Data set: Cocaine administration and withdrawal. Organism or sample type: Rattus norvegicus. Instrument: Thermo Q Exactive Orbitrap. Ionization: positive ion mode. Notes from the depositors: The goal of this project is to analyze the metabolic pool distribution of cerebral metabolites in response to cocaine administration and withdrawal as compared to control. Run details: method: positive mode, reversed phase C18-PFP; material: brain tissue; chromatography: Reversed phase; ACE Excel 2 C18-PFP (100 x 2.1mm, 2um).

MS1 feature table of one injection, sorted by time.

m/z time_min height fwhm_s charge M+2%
669.6 2.48 2.8e4 3 - -
177.0 2.48 2.7e4 19 - -
261.2 2.49 9.1e4 2 - -
576.7 2.49 5.8e4 2 - -
426.0 2.49 5.5e4 2 - -
168.3 2.49 4.4e4 17 - -
361.1 2.49 3.1e4 2 1 -
794.1 2.49 3.0e4 2 - -
670.3 2.49 2.7e4 3 - -
494.9 2.49 1.1e5 2 - -
354.1 2.49 1.0e5 2 1 -
572.1 2.49 3.9e4 4 - -
488.6 2.49 2.9e4 4 - -
571.2 2.50 3.5e4 2 - -
820.2 2.50 2.8e4 3 - -
435.6 2.51 1.2e5 3 - -
652.9 2.51 1.1e5 2 - -
653.6 2.51 9.1e4 2 1 -
218.1 2.51 4.7e4 7 - -
457.3 2.51 4.0e4 3 - -
213.0 2.51 3.3e4 19 - -
307.2 2.51 2.8e4 2 - -
487.2 2.53 7.3e4 2 - -
95.2 2.53 5.5e4 5 - -
402.4 2.54 5.5e4 4 - -
983.6 2.54 4.2e4 3 - -
486.2 2.54 4.1e4 2 - -
234.0 2.54 3.3e4 19 - -
305.2 2.54 3.1e4 2 - -
206.2 2.54 2.9e4 3 - -
199.0 2.55 6.9e4 18 - -
214.0 2.55 6.2e4 2 - -
537.3 2.55 5.4e4 4 - -
797.4 2.55 5.2e4 2 - -
179.1 2.55 5.2e4 2 - -
983.2 2.55 3.2e4 4 - -
215.0 2.55 2.9e4 2 - -
736.4 2.55 2.8e4 4 - -
414.0 2.55 9.0e4 3 - -
648.6 2.56 9.0e4 3 - -
300.0 2.56 5.4e4 5 - -
301.0 2.56 4.5e4 2 - -
249.2 2.56 4.3e4 13 - -
583.0 2.56 4.3e4 4 - -
652.0 2.56 4.0e4 3 - -
636.9 2.56 3.9e4 3 1 -
612.3 2.56 3.7e4 2 - -
774.6 2.56 3.3e4 4 - -
609.4 2.56 3.3e4 3 - -
398.3 2.56 3.0e4 6 - -
364.6 2.57 1.2e5 2 - -
365.2 2.57 1.0e5 2 - -
571.9 2.57 9.7e4 2 1 -
432.5 2.57 9.1e4 3 - -
552.6 2.57 9.0e4 3 1 -
440.1 2.57 7.5e4 2 - -
349.2 2.57 7.3e4 2 - -
557.9 2.57 7.1e4 2 - -
556.9 2.57 7.0e4 3 - -
448.8 2.57 6.8e4 2 - -
366.1 2.57 6.7e4 2 - -
558.8 2.57 6.6e4 2 1 -
630.5 2.57 6.1e4 2 1 -
192.2 2.57 6.0e4 2 - -
593.6 2.57 5.5e4 4 - -
362.2 2.57 5.5e4 2 - -
517.0 2.57 4.8e4 2 - -
440.8 2.57 4.3e4 2 - -
667.2 2.57 3.9e4 3 - -
685.5 2.57 3.6e4 2 1 -
562.5 2.57 3.4e4 2 - -
438.9 2.57 3.1e4 2 - -
447.6 2.58 1.1e5 2 - -
355.8 2.58 1.0e5 2 - -
445.7 2.58 8.9e4 2 - -
356.8 2.58 8.2e4 3 - -
444.7 2.58 7.5e4 3 - -
483.2 2.58 7.4e4 2 - -
585.9 2.58 7.1e4 2 1 -
390.1 2.58 6.9e4 4 - -
556.4 2.58 6.8e4 2 - -
558.6 2.58 5.8e4 4 - -
355.0 2.58 5.6e4 2 - -
381.2 2.58 5.1e4 2 - -
626.3 2.58 4.7e4 2 - -
334.3 2.58 4.5e4 2 - -
607.9 2.58 4.4e4 6 - -
434.6 2.58 3.9e4 3 - -
481.2 2.58 3.9e4 2 - -
229.0 2.58 3.8e4 2 - -
532.7 2.58 3.6e4 2 - -
403.3 2.58 3.6e4 3 - -
713.2 2.58 3.4e4 5 1 -
750.0 2.58 3.4e4 3 1 -
568.5 2.58 3.2e4 3 - -
539.1 2.58 3.1e4 3 - -
530.6 2.58 3.0e4 2 - -
151.2 2.58 1.1e5 9 - -
354.0 2.58 1.1e5 3 - -
724.1 2.58 1.1e5 3 - -
585.0 2.58 6.5e4 2 - -
450.8 2.58 6.1e4 3 - -
190.2 2.58 5.8e4 2 - -
590.1 2.58 5.3e4 3 - -
389.1 2.58 4.3e4 2 - -
803.3 2.58 3.7e4 3 1 -
380.2 2.58 3.1e4 3 - -
594.2 2.58 3.0e4 3 - -
799.9 2.58 2.9e4 4 - -
555.7 2.58 2.8e4 2 - -
725.9 2.58 2.7e4 3 - -
374.9 2.59 1.0e5 2 1 -
768.3 2.59 9.0e4 2 - -
512.6 2.59 7.8e4 2 - -
597.1 2.59 5.3e4 3 - -
406.1 2.59 4.3e4 2 - -
584.0 2.59 3.9e4 4 - -
542.1 2.59 3.9e4 3 - -
589.5 2.59 3.8e4 3 - -
712.6 2.59 3.7e4 4 - -
602.2 2.59 3.5e4 4 - -
695.8 2.59 3.3e4 3 - -
456.1 2.59 3.2e4 2 - -
563.8 2.59 3.2e4 2 - -
582.0 2.59 3.1e4 2 - -
696.7 2.59 3.0e4 3 - -
738.9 2.59 2.8e4 2 - -
405.0 2.59 2.8e4 4 - -
599.4 2.60 6.6e4 4 1 -
605.3 2.60 6.3e4 2 - -
302.0 2.60 5.7e4 3 1 -
817.6 2.60 5.7e4 2 1 -
635.0 2.60 4.6e4 3 - -
588.8 2.60 4.2e4 4 - -
728.6 2.60 3.2e4 2 - -
772.9 2.60 3.1e4 3 - -
83.0 2.60 3.1e4 5 - -
601.7 2.60 3.0e4 4 - -
244.1 2.60 2.9e4 8 - -
657.0 2.60 2.8e4 5 - -
576.8 2.60 1.1e5 1 - -
606.9 2.60 1.1e5 2 - -
591.1 2.60 1.1e5 3 - -
592.1 2.60 1.0e5 1 - -
444.0 2.60 7.4e4 3 - -
614.9 2.60 7.2e4 2 1 -
593.1 2.60 6.7e4 2 - -
110.3 2.60 6.1e4 2 - -
578.2 2.60 4.6e4 4 1 -
245.0 2.60 4.3e4 2 - -
596.6 2.60 4.1e4 2 - -
628.9 2.60 4.0e4 2 - -
603.8 2.60 4.0e4 3 - -
616.9 2.60 3.6e4 5 - -
413.1 2.60 3.3e4 3 - -
627.5 2.60 3.1e4 4 - -
778.1 2.60 2.8e4 4 - -
422.1 2.60 2.7e4 3 - -
400.9 2.61 1.0e5 3 - -
217.1 2.61 6.9e4 3 - -
603.1 2.61 6.0e4 2 - -
367.1 2.61 5.9e4 4 - -
316.0 2.61 5.4e4 3 1 -
608.9 2.61 4.0e4 4 - -
523.5 2.61 3.7e4 4 - -
393.2 2.61 3.4e4 3 - -
291.3 2.61 3.3e4 2 - -
758.1 2.61 3.1e4 4 - -
431.1 2.61 3.1e4 4 - -
610.0 2.61 2.8e4 5 - -
423.2 2.61 2.8e4 3 - -
531.5 2.62 8.9e4 4 1 -
720.7 2.62 7.3e4 3 1 -
755.8 2.62 5.9e4 4 1 -
480.9 2.62 5.8e4 2 1 -
584.5 2.62 5.1e4 2 - -
648.1 2.62 5.1e4 5 - -
216.2 2.62 4.2e4 4 - -
398.8 2.62 3.8e4 2 - -
854.2 2.62 3.7e4 3 1 -
701.5 2.62 3.1e4 4 - -
652.8 2.62 2.9e4 3 - -
801.1 2.62 2.9e4 3 - -
938.3 2.62 2.9e4 2 - -
319.1 2.62 2.9e4 6 - -
711.0 2.62 1.3e5 2 1 -
947.6 2.62 1.1e5 3 - -
611.9 2.62 4.5e4 4 - -
908.6 2.62 3.3e4 7 - -
710.3 2.62 3.2e4 3 - -
709.4 2.62 3.0e4 5 - -
400.0 2.63 1.3e5 4 - -
195.2 2.63 1.0e5 4 - -
755.4 2.63 7.7e4 3 1 -
158.2 2.63 5.6e4 2 - -
509.9 2.63 4.7e4 3 - -
399.4 2.63 3.6e4 6 - -
174.2 2.63 3.4e4 7 - -
180.2 2.64 8.8e4 7 - -
453.8 2.64 6.6e4 3 - -
333.1 2.64 6.6e4 2 - -
663.5 2.64 4.9e4 3 1 -
162.1 2.64 3.3e4 7 - -
176.2 2.64 3.1e4 3 - -
173.1 2.64 3.1e4 8 - -
607.3 2.64 3.0e4 2 - -
911.1 2.64 2.9e4 4 1 -
313.3 2.64 2.9e4 2 - -
599.8 2.64 2.8e4 6 - -
415.0 2.65 1.1e5 1 - -
414.0 2.65 9.7e4 2 - -
311.2 2.65 9.3e4 2 - -
312.3 2.65 6.0e4 2 - -
717.3 2.65 5.1e4 2 - -
631.3 2.65 4.5e4 2 - -
852.6 2.65 9.5e4 2 - -
900.1 2.65 4.1e4 2 1 -
956.0 2.65 4.0e4 4 - -
570.6 2.65 3.8e4 4 - -
403.9 2.65 3.7e4 4 - -
816.8 2.65 3.7e4 2 - -
720.2 2.66 9.5e4 3 1 -
724.8 2.66 7.8e4 3 1 -
899.8 2.66 6.8e4 2 1 -
691.5 2.66 6.3e4 1 - -
534.1 2.66 3.0e4 3 - -
460.1 2.66 2.7e4 3 - -
580.2 2.67 7.3e4 2 1 -
526.3 2.67 7.0e4 2 - -
327.2 2.67 5.5e4 2 - -
600.8 2.67 4.9e4 2 - -
557.5 2.67 4.7e4 2 - -
349.3 2.67 3.2e4 2 - -
523.9 2.67 1.1e5 3 - -
853.0 2.67 9.5e4 2 - -
568.4 2.67 5.3e4 5 - -
929.9 2.67 4.5e4 2 - -
527.0 2.67 3.9e4 3 1 -
209.1 2.68 8.9e4 2 - -
295.2 2.68 7.4e4 2 - -
853.6 2.68 5.2e4 3 - -
784.6 2.69 1.2e5 2 1 -
834.7 2.69 8.4e4 2 - -
757.0 2.69 6.4e4 2 - -
502.4 2.69 5.4e4 2 - -
375.1 2.69 5.3e4 2 1 -
205.0 2.69 4.0e4 7 - -
182.0 2.69 3.6e4 9 - -
181.1 2.69 1.0e5 8 - -
765.3 2.69 4.2e4 3 - -
224.2 2.69 3.4e4 4 - -
210.0 2.69 3.3e4 7 - -
530.4 2.69 3.2e4 2 - -
488.6 2.70 9.1e4 3 - -
650.9 2.70 5.8e4 3 1 21
127.2 2.70 4.3e4 8 - -
220.1 2.70 3.4e4 7 - -
404.2 2.70 3.3e4 2 - -
526.0 2.71 7.1e4 3 - -
212.2 2.71 5.8e4 3 - -
165.2 2.71 5.2e4 4 - -
674.2 2.71 6.5e4 4 - -
539.6 2.71 4.8e4 3 - -
718.6 2.71 4.5e4 2 - -
267.3 2.71 4.4e4 2 - -
430.0 2.71 4.4e4 3 - -
588.1 2.71 3.5e4 2 - -
626.2 2.71 3.3e4 1 - -
598.3 2.72 7.5e4 2 - -
451.9 2.73 7.5e4 2 1 -
597.7 2.73 5.4e4 2 - -
312.9 2.73 3.9e4 3 1 -
577.8 2.73 3.5e4 6 - -
426.0 2.73 3.2e4 2 - -
760.0 2.73 3.0e4 3 - -
329.9 2.73 2.9e4 5 - -
611.8 2.73 2.7e4 3 - -
233.1 2.73 5.3e4 2 - -
902.7 2.73 5.3e4 3 - -
369.8 2.73 5.0e4 2 - -
802.0 2.73 3.8e4 4 - -
503.3 2.73 3.6e4 4 1 -
823.0 2.73 3.5e4 4 - -
231.9 2.74 1.0e5 2 - -
348.0 2.74 9.8e4 3 - -
154.2 2.74 9.5e4 2 - -
231.2 2.74 9.0e4 2 - -
368.0 2.74 8.8e4 2 - -
156.2 2.74 4.9e4 2 - -
864.5 2.74 4.7e4 3 - -
724.6 2.74 3.8e4 2 - -
703.9 2.74 3.7e4 3 - -
477.7 2.74 3.4e4 2 - -
747.2 2.74 3.1e4 2 - -
726.4 2.74 2.9e4 5 - -
948.4 2.74 2.8e4 3 - -
350.9 2.74 1.1e5 2 1 -
931.5 2.74 8.0e4 5 1 -
350.0 2.74 8.0e4 3 - -
932.1 2.74 7.7e4 3 - -
260.0 2.74 6.2e4 2 - -
344.0 2.74 5.5e4 3 - -
722.6 2.74 5.4e4 3 1 -
352.9 2.74 4.9e4 2 1 29
994.5 2.74 4.4e4 3 - -
368.7 2.74 4.0e4 2 - -
820.7 2.74 3.8e4 2 - -
936.7 2.74 3.2e4 5 1 -
466.2 2.74 3.0e4 5 - -
839.5 2.74 2.8e4 4 - -
529.5 2.74 2.8e4 4 - -
939.4 2.75 5.4e4 2 1 -
466.6 2.75 4.9e4 3 - -
230.6 2.75 4.5e4 3 - -
330.9 2.75 3.6e4 3 - -
511.9 2.75 3.0e4 2 - -
993.9 2.75 2.8e4 3 - -
560.0 2.76 9.1e4 3 - -
438.0 2.76 7.1e4 4 - -
865.2 2.76 5.7e4 4 - -
863.8 2.76 4.9e4 2 - -
947.4 2.76 4.8e4 3 - -
648.2 2.76 4.7e4 4 - -
659.6 2.76 3.9e4 2 - -
938.5 2.76 3.6e4 3 - -
965.9 2.76 3.6e4 3 - -
721.6 2.76 3.5e4 3 - -
458.4 2.76 3.4e4 2 - -
557.7 2.76 3.3e4 4 - -
789.5 2.76 2.7e4 4 - -
701.2 2.76 2.7e4 2 - -
672.5 2.76 5.7e4 3 - -
658.5 2.76 4.4e4 3 - -
526.9 2.76 4.0e4 3 1 -
960.2 2.76 3.4e4 4 - -
543.5 2.76 3.2e4 3 1 -
573.8 2.76 2.8e4 4 - -
836.9 2.77 7.1e4 4 - -
555.2 2.77 7.0e4 2 - -
195.0 2.77 5.8e4 4 - -
815.0 2.77 5.8e4 2 - -
457.3 2.77 5.5e4 2 - -
554.4 2.77 4.3e4 3 - -
152.2 2.77 4.1e4 12 - -
662.8 2.77 4.1e4 3 - -
646.4 2.77 4.0e4 3 - -
661.8 2.77 3.4e4 3 - -
706.0 2.77 3.0e4 5 - -
576.7 2.77 3.0e4 4 - -
574.8 2.77 2.9e4 3 - -
784.5 2.77 2.8e4 7 - -
536.1 2.78 5.5e4 5 1 -
659.9 2.78 4.8e4 2 - -
339.2 2.78 4.3e4 2 - -
668.7 2.78 3.0e4 4 - -
662.4 2.78 2.8e4 7 - -
652.4 2.78 8.4e4 4 - -
373.1 2.78 7.4e4 3 1 -
618.2 2.78 3.2e4 2 - -
825.1 2.78 3.2e4 4 - -
495.7 2.79 1.0e5 3 - -
238.2 2.79 1.0e5 2 - -
741.0 2.79 6.8e4 2 1 -
622.4 2.79 3.6e4 4 - -
302.3 2.79 3.3e4 2 - -
180.1 2.80 1.1e5 6 - -
550.8 2.80 6.6e4 2 - -
595.4 2.80 4.7e4 2 - -
742.7 2.80 4.7e4 3 - -
591.5 2.80 4.5e4 4 - -
494.2 2.80 4.3e4 2 - -
756.3 2.80 3.1e4 4 1 -
240.2 2.80 3.0e4 3 - -
751.8 2.80 3.0e4 3 - -
334.2 2.80 2.9e4 3 - -
986.5 2.81 1.2e5 2 - -
323.2 2.81 6.5e4 2 1 -
509.7 2.81 5.4e4 2 - -
531.5 2.81 3.0e4 2 - -
493.5 2.81 1.2e5 2 - -
563.7 2.81 9.8e4 3 - -
619.7 2.81 6.5e4 2 1 -
751.2 2.81 5.0e4 4 - -
743.1 2.81 4.9e4 3 - -
697.9 2.81 4.7e4 2 - -
657.0 2.81 4.6e4 2 - -
602.4 2.81 3.7e4 3 - -
179.3 2.81 3.6e4 4 - -
115.2 2.81 3.6e4 46 - -
625.0 2.81 2.9e4 3 - -
617.3 2.81 2.8e4 3 - -
772.5 2.81 2.7e4 4 - -
178.1 2.82 9.7e4 2 - -
161.1 2.82 8.3e4 2 - -
803.7 2.82 6.2e4 2 - -
753.0 2.82 6.1e4 3 - -
860.1 2.82 4.7e4 2 - -
745.4 2.82 4.5e4 3 - -
183.1 2.82 3.4e4 8 - -
473.2 2.82 3.1e4 3 - -
